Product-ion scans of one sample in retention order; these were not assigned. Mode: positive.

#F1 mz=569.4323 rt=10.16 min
TALL (> 20 %): 157.104 219.179 251.148 307.208 363.270 364.275 567.366 569.431 | MEDIUM (5–20 %): 203.145 220.176 237.132 513.371

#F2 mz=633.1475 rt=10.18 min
TALL (> 20 %): 357.068 633.148 | MEDIUM (5–20 %): 176.076 223.068 224.066 267.002 281.052 285.015 286.011 287.010 301.059 355.073 356.071 358.070

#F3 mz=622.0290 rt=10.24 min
TALL (> 20 %): 622.030 | MEDIUM (5–20 %): 540.005 | SHORT (≤ 5 %): 269.939 289.949 331.957 351.960 393.971 413.979 415.973 455.988 475.990 477.989 541.002 558.015

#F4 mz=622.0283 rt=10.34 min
TALL (> 20 %): 622.030 | MEDIUM (5–20 %): 477.990 540.005 | SHORT (≤ 5 %): 287.952 290.929 331.957 351.961 393.970 413.979 415.971 455.991 475.995 541.009 558.016

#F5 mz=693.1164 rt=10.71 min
TALL (> 20 %): 693.115 | MEDIUM (5–20 %): 234.152 | SHORT (≤ 5 %): 402.975 420.991 491.060 551.502

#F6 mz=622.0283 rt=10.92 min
TALL (> 20 %): 622.029 | MEDIUM (5–20 %): 477.988 540.005 | SHORT (≤ 5 %): 245.939 289.949 331.954 351.967 393.972 413.977 415.975 455.990 475.994 541.009 558.021

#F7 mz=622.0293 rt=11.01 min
TALL (> 20 %): 622.029 | MEDIUM (5–20 %): 393.971 540.005 558.016 | SHORT (≤ 5 %): 289.954 329.958 331.956 351.966 413.973 455.989 475.996 477.991 619.126 620.117

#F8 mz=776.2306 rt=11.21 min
TALL (> 20 %): 223.067 281.054 285.012 299.064 355.071 356.071 359.032 | MEDIUM (5–20 %): 267.000 300.063 341.019 357.072 360.028 371.101 429.091

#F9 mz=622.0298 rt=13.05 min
TALL (> 20 %): 622.029 | MEDIUM (5–20 %): 331.955 393.972 413.975 455.987 475.995 477.989 540.003 558.017 | SHORT (≤ 5 %): 247.931 287.950 289.947 351.962 415.974

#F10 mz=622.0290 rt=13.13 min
TALL (> 20 %): 622.029 | MEDIUM (5–20 %): 477.992 540.006 558.016 | SHORT (≤ 5 %): 289.939 331.954 351.961 393.972 413.977 415.973 455.987 475.998 541.004

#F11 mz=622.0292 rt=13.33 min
TALL (> 20 %): 622.029 | MEDIUM (5–20 %): 477.990 540.005 558.013 | SHORT (≤ 5 %): 289.950 290.933 331.953 351.961 393.969 413.975 415.973 455.987 475.992 541.010

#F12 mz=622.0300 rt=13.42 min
TALL (> 20 %): 622.029 | MEDIUM (5–20 %): 477.987 540.005 | SHORT (≤ 5 %): 274.933 287.949 289.948 331.959 393.972 413.976 415.969 455.985 475.990 541.011 558.017

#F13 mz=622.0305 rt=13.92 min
TALL (> 20 %): 622.029 | MEDIUM (5–20 %): 477.992 540.003 558.013 | SHORT (≤ 5 %): 289.949 290.930 331.958 351.962 393.970 413.976 415.973 455.985 475.991 541.005

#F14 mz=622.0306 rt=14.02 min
TALL (> 20 %): 622.031 | MEDIUM (5–20 %): 477.989 540.005 | SHORT (≤ 5 %): 269.944 289.946 331.956 351.963 393.972 413.977 415.975 455.987 475.994 541.008 558.017

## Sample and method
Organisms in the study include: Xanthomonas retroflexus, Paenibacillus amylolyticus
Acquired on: microTOF LC
Preparation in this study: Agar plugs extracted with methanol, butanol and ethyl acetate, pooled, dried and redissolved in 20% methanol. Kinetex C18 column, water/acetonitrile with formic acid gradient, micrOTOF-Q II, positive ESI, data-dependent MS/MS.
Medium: 50% tryptic soy agar
Time: 24 h
Extract: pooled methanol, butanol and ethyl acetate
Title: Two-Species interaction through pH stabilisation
